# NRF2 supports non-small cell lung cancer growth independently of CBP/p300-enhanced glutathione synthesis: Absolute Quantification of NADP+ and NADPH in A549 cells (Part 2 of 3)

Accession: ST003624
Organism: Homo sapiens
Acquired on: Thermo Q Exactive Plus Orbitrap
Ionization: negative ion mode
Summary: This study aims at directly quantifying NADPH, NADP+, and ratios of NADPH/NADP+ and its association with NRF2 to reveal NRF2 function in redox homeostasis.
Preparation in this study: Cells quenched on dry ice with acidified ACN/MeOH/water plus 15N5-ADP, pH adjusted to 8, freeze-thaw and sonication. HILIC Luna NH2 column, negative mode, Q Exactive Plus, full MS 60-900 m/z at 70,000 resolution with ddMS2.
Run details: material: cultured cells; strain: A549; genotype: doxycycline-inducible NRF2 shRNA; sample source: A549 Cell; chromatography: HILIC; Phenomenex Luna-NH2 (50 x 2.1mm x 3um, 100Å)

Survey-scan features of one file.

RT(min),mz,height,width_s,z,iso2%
0.23,61.018,3.0e6,1,-,-
0.23,60.017,3.1e6,2,-,-
0.24,61.988,5.1e6,2,-,-
0.25,60.017,3.1e6,1,-,-
0.25,61.018,3.0e6,1,-,-
0.28,154.948,7.6e6,5,-,-
0.28,172.958,5.7e6,3,-,-
0.28,142.020,2.5e6,6,-,-
0.31,172.958,4.8e6,3,-,-
0.32,154.948,6.5e6,5,-,-
0.34,61.988,5.4e6,1,-,-
0.34,60.017,3.2e6,2,1,-
0.35,60.017,3.0e6,1,1,-
0.35,61.988,5.4e6,2,-,-
0.38,65.015,3.5e6,4,-,-
0.39,61.988,5.2e6,1,-,-
0.40,186.114,1.6e7,4,1,1
0.40,157.124,3.9e6,4,1,-
0.40,60.017,3.7e6,2,-,-
0.40,785.475,2.3e6,2,1,41
0.41,410.222,9.5e6,2,1,29
0.41,154.948,6.2e6,1,-,-
0.41,437.240,3.6e6,3,1,-
0.41,65.015,2.9e6,2,-,-
0.42,374.245,2.9e8,3,1,3
0.42,420.251,4.1e7,1,1,3
0.42,223.028,1.6e7,3,1,1
0.42,299.006,1.3e7,5,1,2
0.42,239.060,1.2e7,3,-,-
0.42,141.011,2.7e6,3,-,-
0.42,749.498,2.4e6,3,1,12
0.42,299.081,2.4e6,3,-,-
0.42,417.251,2.0e6,2,1,-
0.42,434.266,1.0e8,2,1,3
0.42,381.009,8.5e6,4,1,3
0.43,143.021,4.3e6,2,-,-
0.43,141.011,4.1e6,2,-,-
0.43,512.227,3.4e6,3,1,-
0.43,511.329,2.7e6,3,1,-
0.44,463.013,7.2e6,4,1,-
0.44,65.015,2.3e6,5,-,-
0.45,60.017,5.7e6,2,-,-
0.45,141.012,4.6e6,4,-,-
0.45,99.007,2.1e6,3,-,-
0.46,61.018,3.1e6,7,1,-
0.46,328.985,2.0e6,9,-,-
0.47,134.048,5.7e6,2,-,-
0.47,60.017,5.6e6,2,-,-
0.47,175.043,7.5e6,5,1,-
0.47,156.057,5.6e6,3,-,-
0.48,356.104,5.1e6,2,1,-
0.49,134.048,4.4e6,2,1,-
0.50,390.240,2.9e6,2,1,-
0.50,181.010,1.2e7,18,1,-
0.51,345.016,1.2e7,15,-,-
0.51,99.007,2.7e6,3,-,-
0.51,263.013,1.0e7,17,1,-
0.51,222.099,7.2e6,4,1,-
0.53,70.340,2.4e6,2,-,-
0.54,209.005,1.2e7,23,1,-
0.54,60.017,6.8e6,6,-,-
0.54,545.016,3.8e6,13,-,-
0.55,739.001,9.5e6,10,-,-
0.55,283.264,5.8e6,2,1,-
0.55,627.019,2.7e6,11,-,-
0.55,61.018,2.2e6,2,-,-
0.55,141.017,1.1e9,20,-,-
0.55,223.020,3.5e8,12,1,1
0.55,509.022,1.1e7,11,1,3
0.55,619.020,1.0e7,9,1,-
0.55,70.340,4.9e6,2,-,-
0.55,768.021,4.7e6,7,-,-
0.55,124.002,4.1e6,13,-,-
0.55,780.002,2.3e6,8,-,-
0.55,850.024,2.2e6,7,1,-
0.56,305.023,4.6e8,10,1,2
0.56,387.027,3.9e8,10,1,2
0.56,469.030,3.3e8,9,1,-
0.56,551.033,2.1e8,8,1,4
0.56,633.036,1.1e8,8,1,4
0.56,715.039,5.7e7,8,1,5
0.56,455.014,2.5e7,11,1,-
0.56,373.011,2.5e7,12,-,-
0.56,797.042,2.0e7,7,-,-
0.56,181.072,1.4e7,5,1,-
0.56,427.019,1.3e7,15,-,-
0.56,61.228,1.1e7,8,-,-
0.56,879.045,7.9e6,5,1,6
0.56,821.004,7.9e6,8,-,-
0.56,701.023,6.9e6,8,1,-
0.56,458.100,6.2e6,4,1,-
0.56,376.097,5.8e6,4,1,-
0.56,294.094,4.9e6,4,1,-
0.56,686.018,4.7e6,8,-,-
0.56,540.104,4.4e6,4,1,-
0.56,645.017,4.1e6,7,1,-
0.56,809.023,3.9e6,6,-,-
0.56,756.040,3.6e6,6,1,-
0.56,113.025,3.1e6,6,-,-
0.56,71.014,3.0e6,4,-,-
0.56,838.044,2.7e6,5,1,-
0.56,622.107,2.6e6,4,1,-
0.56,61.227,2.5e6,8,-,-
0.56,727.522,2.3e6,7,-,-
0.56,604.016,2.2e6,5,-,-
0.56,130.088,1.5e7,4,1,-
0.56,212.091,1.2e7,4,1,-
0.56,143.021,9.0e6,13,-,-
0.56,591.025,3.0e6,12,-,-
0.56,538.020,2.6e6,10,-,-
0.57,321.080,4.8e6,6,1,-
0.57,255.233,7.7e6,2,1,-
0.58,374.014,2.7e6,12,-,-
0.58,142.020,4.7e7,20,-,-
0.58,291.008,3.0e7,15,1,2
0.58,727.020,5.5e6,6,1,-
0.58,469.065,2.0e6,8,-,-
0.59,537.017,1.8e7,10,-,-
0.59,656.997,1.2e7,10,1,-
0.59,471.034,9.0e6,9,-,-
0.59,141.023,7.8e6,15,-,-
0.59,70.340,4.5e6,2,-,-
0.59,798.046,3.8e6,8,1,-
0.59,697.999,3.3e6,9,-,-
0.59,387.053,2.7e6,9,-,-
0.59,783.026,2.1e6,9,-,-
0.59,61.018,2.2e6,2,-,-
0.60,179.056,9.7e6,6,1,-
0.60,114.056,3.3e6,2,-,-
0.61,239.077,1.3e7,5,1,-
0.61,141.025,2.6e6,14,-,-
0.61,198.075,2.3e6,5,-,-
0.61,740.004,2.2e6,9,-,-
0.62,61.018,2.5e6,2,-,-
0.62,141.011,7.9e6,6,-,-
0.62,114.056,4.7e6,2,-,-
0.62,246.075,3.2e6,3,1,-
0.62,442.069,2.2e6,4,1,-
0.63,164.072,4.5e6,3,1,-
0.63,60.017,6.8e6,6,-,-
0.63,130.051,3.8e6,2,-,-
0.63,196.059,3.7e6,4,1,-
0.64,574.994,1.3e7,11,-,-
0.64,492.991,8.9e6,12,-,-
0.64,410.988,7.2e6,15,1,-
0.64,615.996,3.6e6,10,-,-
0.64,70.340,2.4e6,2,-,-
0.64,99.007,2.2e6,8,-,-
0.64,141.012,7.1e6,5,-,-
0.64,212.054,3.4e6,3,1,-
0.64,498.057,2.2e6,3,1,-
0.65,416.053,3.0e6,3,1,-
0.65,88.041,3.1e6,4,-,-
0.66,334.050,2.7e6,3,1,-
0.66,252.047,2.2e6,3,-,-
0.66,143.021,7.5e6,4,-,-
0.66,170.044,5.5e6,4,1,-
0.66,157.124,2.0e6,2,-,-
0.67,255.108,2.7e6,5,1,-
0.67,402.037,2.1e6,2,-,-
0.67,567.007,7.7e6,3,1,7
0.67,473.075,7.1e6,3,1,5
0.67,248.973,5.3e6,2,-,-
0.67,555.078,4.7e6,2,1,-
0.67,649.010,4.2e6,3,1,12
0.67,637.081,2.2e6,2,1,-
0.68,403.000,1.3e7,6,1,7
0.68,485.004,1.2e7,3,1,6
0.68,309.068,1.1e7,3,1,-
0.68,391.072,8.8e6,3,1,2
0.68,156.028,3.4e6,5,-,-
0.68,249.047,2.3e6,4,-,-
0.68,74.025,2.2e6,2,-,-
0.68,313.113,2.0e6,5,1,-
0.68,145.062,3.6e7,8,1,1
0.68,227.065,3.1e7,5,1,1
0.68,167.044,2.3e6,5,-,-
0.70,173.105,4.0e6,6,-,-
0.70,61.018,2.6e6,4,-,-
0.70,200.054,2.3e6,5,-,-
0.70,74.025,2.3e6,3,-,-
0.70,127.002,3.2e7,30,1,-
0.70,320.997,2.0e7,9,-,-
0.70,206.011,1.1e7,6,1,4
0.70,238.994,8.7e6,23,-,-
0.70,60.017,5.8e6,2,-,-
0.70,141.012,5.3e6,5,1,-
0.70,288.014,3.6e6,4,1,-
0.70,370.017,2.6e6,4,1,-
0.70,388.985,2.2e6,8,-,-
0.70,306.982,2.1e6,10,-,-
0.71,65.015,2.6e6,5,-,-
0.71,60.017,5.0e6,1,-,-
0.73,357.240,2.5e6,6,1,-
0.73,141.012,4.5e6,7,-,-
0.74,213.050,5.8e6,6,1,-
0.75,79.958,2.1e6,9,-,-
0.77,175.043,1.2e7,4,1,3
0.77,511.329,2.2e6,7,1,-
0.78,124.008,3.5e7,9,-,-
0.78,131.047,4.6e6,10,1,-
0.78,271.086,2.3e6,7,1,-
0.79,154.063,5.3e6,5,1,69
0.83,65.015,3.2e6,10,-,-
0.83,141.012,3.2e6,11,-,-
0.84,156.057,4.9e6,3,-,-
0.84,61.018,3.0e6,5,-,-
0.88,154.948,2.1e6,6,-,-
0.89,60.017,3.9e6,1,1,-
0.89,158.989,2.2e6,13,-,-
0.91,60.017,4.0e6,1,-,-
0.92,158.989,2.3e6,2,-,-
0.92,154.948,2.5e6,3,-,-
0.93,61.988,5.3e6,2,-,-
0.93,65.015,2.8e6,3,-,-
0.93,61.018,2.7e6,3,-,-
0.94,156.991,3.1e7,17,-,-
0.94,141.012,2.7e6,6,-,-
0.96,60.017,4.3e6,1,-,-
0.98,156.991,3.1e7,9,1,8
0.98,217.003,3.9e7,27,1,-
0.98,61.988,1.1e7,4,-,-
0.99,60.017,3.6e6,1,-,-
1.00,89.025,9.5e6,2,-,-
1.01,195.033,1.0e7,6,-,-
1.01,143.021,2.2e6,2,-,-
1.02,61.989,8.2e6,3,-,-
1.02,65.015,3.3e6,2,-,-
1.02,127.002,1.6e7,5,-,-
1.02,156.057,7.2e6,11,-,-
1.02,175.043,5.6e6,3,1,4
1.02,172.958,3.1e6,6,-,-
1.03,128.036,2.6e6,2,-,-
1.04,154.948,4.4e6,7,-,-
1.04,186.114,1.6e7,11,1,1
1.05,172.088,6.7e7,24,1,-
1.05,89.025,4.3e7,1,-,-
1.05,156.057,7.9e6,8,1,-
1.05,200.120,7.0e6,22,1,-
1.05,214.135,4.3e6,24,-,-
1.05,174.993,3.0e6,27,-,-
1.07,116.973,3.3e6,2,-,-
1.08,89.025,6.3e7,1,1,1
1.08,127.002,1.9e7,3,-,-
1.08,171.028,4.8e6,6,1,2
1.09,89.025,6.3e7,3,1,1
1.09,94.925,2.4e6,2,-,-
1.09,142.021,5.9e6,2,-,-
1.09,248.973,3.6e6,13,1,-
1.10,89.025,5.8e7,1,1,-
1.10,127.002,2.1e7,1,-,-
1.10,128.036,8.2e6,3,-,-
1.11,116.973,4.9e6,4,1,34
1.12,92.928,1.3e7,2,-,-
1.13,127.002,2.1e7,3,-,-
1.13,192.959,2.2e6,5,1,31
1.13,142.975,2.1e6,9,1,8
1.13,202.988,5.7e6,6,1,1
1.13,65.015,3.1e6,7,-,-
1.14,94.925,1.3e7,2,-,-
1.14,187.042,1.3e7,4,1,1
1.14,186.046,3.2e6,4,1,25
1.15,89.025,3.6e7,3,-,-
1.15,146.046,7.8e6,3,1,1
1.15,208.065,2.2e6,7,-,-
1.15,112.986,2.2e6,4,-,-
1.15,92.928,3.2e7,2,-,-
1.15,128.036,2.0e7,3,1,-
1.16,195.033,5.9e6,4,1,4
1.16,232.925,3.3e6,2,-,-
1.16,252.942,2.5e6,2,-,-
1.16,94.925,2.6e7,2,-,-
1.16,208.935,1.3e7,3,-,-
1.16,210.932,5.3e6,3,-,-
1.16,154.948,2.0e6,12,-,-
1.18,150.887,2.0e6,16,-,-
1.18,89.025,1.5e7,2,-,-
1.18,152.884,2.1e6,16,-,-
1.20,92.928,4.6e7,3,-,-
1.20,94.925,3.2e7,4,-,-
1.20,108.902,9.6e6,10,-,-
1.20,110.899,7.1e6,13,-,-
1.20,96.922,5.5e6,4,-,-
1.22,92.928,4.4e7,2,-,-
1.24,94.925,2.9e7,4,-,-
1.25,94.925,2.9e7,1,-,-
1.28,92.928,4.1e7,7,-,-
1.33,144.870,5.8e6,14,-,-
1.34,146.867,5.8e6,11,-,-
1.35,94.925,2.3e7,1,-,-
1.35,96.922,4.0e6,3,-,-
1.36,94.925,2.5e7,5,-,-
1.37,154.948,2.0e6,5,-,-
1.38,208.935,1.2e7,5,-,-
1.38,210.932,5.3e6,5,-,-
1.39,232.925,3.1e6,2,-,-
1.40,135.030,1.3e7,4,1,1
1.40,195.051,5.1e6,4,1,1
1.40,252.942,2.9e6,2,-,-
1.40,198.955,2.5e6,3,-,-
1.40,165.041,2.4e6,4,1,-
1.40,258.921,1.1e7,2,-,-
1.40,330.919,5.4e6,2,1,41
1.40,130.890,4.0e6,2,1,40
1.40,128.893,3.4e6,2,1,1
1.40,257.925,2.7e6,1,-,-
1.40,149.046,2.1e6,2,1,-
1.41,192.959,3.1e6,5,1,34
1.41,116.973,3.0e6,4,1,34
1.42,127.002,1.6e7,3,1,1
1.42,156.057,5.8e6,5,-,-
1.42,141.017,7.1e7,2,-,-
1.43,200.120,4.1e6,52,-,-
1.43,214.135,3.2e6,53,1,-
1.44,172.088,5.0e7,57,1,1
1.44,156.057,5.7e6,6,1,1
1.44,223.020,4.3e6,9,1,-
1.45,141.017,7.7e7,4,1,1
1.45,156.991,9.8e6,10,1,8
1.47,65.015,2.6e6,9,-,-
1.50,65.015,2.6e6,2,-,-
1.50,181.010,3.2e6,13,1,-
1.52,146.046,4.9e6,2,-,-
1.52,60.017,2.4e6,1,-,-
1.55,65.015,2.6e6,15,-,-
1.55,154.948,3.8e6,6,-,-
1.57,132.031,1.6e7,2,1,1
1.59,132.031,1.7e7,3,1,-
1.59,102.056,3.5e6,2,1,-
1.60,146.046,6.2e7,12,1,1
1.60,168.028,4.0e6,12,1,-
1.60,228.049,2.2e6,13,1,2
1.61,141.017,3.4e7,5,-,-
1.61,154.948,3.8e6,3,-,-
1.61,244.014,3.5e6,13,1,1
1.61,128.036,2.7e6,3,1,-
1.63,60.017,3.0e6,8,1,-
1.64,154.948,3.9e6,2,-,-
1.65,82.954,2.6e6,2,-,-
1.67,154.948,4.3e6,2,-,-
1.67,82.954,2.9e6,2,-,-
1.70,141.017,5.5e7,5,-,-
1.71,127.002,5.6e6,11,-,-
1.72,61.988,3.3e6,13,-,-
1.72,61.018,2.6e6,2,-,-
1.73,60.017,3.0e6,11,-,-
1.73,156.991,6.4e6,7,-,-
1.74,60.017,3.0e6,1,-,-
1.74,102.056,2.4e6,3,-,-
1.75,154.948,5.4e6,4,-,-
1.75,82.954,3.3e6,4,-,-
1.75,141.017,7.1e7,3,-,-
1.75,127.002,7.2e6,3,-,-
1.77,154.948,5.6e6,9,1,-
1.77,65.015,2.1e6,3,-,-
1.77,141.017,7.3e7,20,1,-
1.77,127.002,7.2e6,2,-,-
1.77,156.057,4.7e6,56,-,-
1.78,61.018,2.7e6,4,-,-
1.79,61.989,3.9e6,2,-,-
1.80,61.018,2.6e6,2,-,-
1.81,142.020,3.4e6,13,-,-
1.82,156.991,5.6e6,17,-,-
1.83,61.989,4.0e6,5,-,-
1.84,60.017,2.7e6,1,-,-
1.86,299.006,7.6e6,41,-,-
1.87,202.988,1.2e7,43,-,-
1.88,61.989,4.0e6,4,-,-
1.90,82.954,3.3e6,5,-,-
1.90,174.993,8.3e6,63,-,-
1.90,374.993,4.9e6,27,1,1
1.91,220.996,2.4e6,50,1,-
1.91,218.006,6.9e6,49,1,-
1.94,217.003,1.1e8,50,-,-
1.94,61.018,2.7e6,9,-,-
1.94,61.989,4.1e6,3,-,-
1.95,82.954,3.9e6,4,-,-
1.97,61.989,3.9e6,1,-,-
1.97,154.948,6.2e6,5,-,-
2.00,61.989,4.2e6,6,-,-
2.01,82.954,3.7e6,3,-,-
2.01,142.021,2.8e6,7,-,-
2.02,154.948,6.8e6,3,-,-
2.06,154.948,7.5e6,2,-,-
2.06,61.018,2.6e6,1,-,-
2.08,82.954,3.8e6,3,-,-
2.08,60.017,3.1e6,10,1,-
2.09,127.002,5.1e6,3,-,-
2.09,168.043,2.7e6,9,1,-
2.09,61.018,2.6e6,5,-,-
2.09,242.080,9.6e6,8,-,-
2.09,154.948,7.9e6,3,-,-
2.10,82.954,4.5e6,4,-,-
2.12,307.080,2.7e6,11,1,1
2.12,328.059,2.5e6,11,1,4
2.14,306.077,2.5e7,12,-,-
2.14,154.948,8.2e6,3,-,-
2.14,127.002,4.8e6,14,-,-
2.15,60.017,3.1e6,16,1,-
2.18,154.948,9.4e6,2,1,-
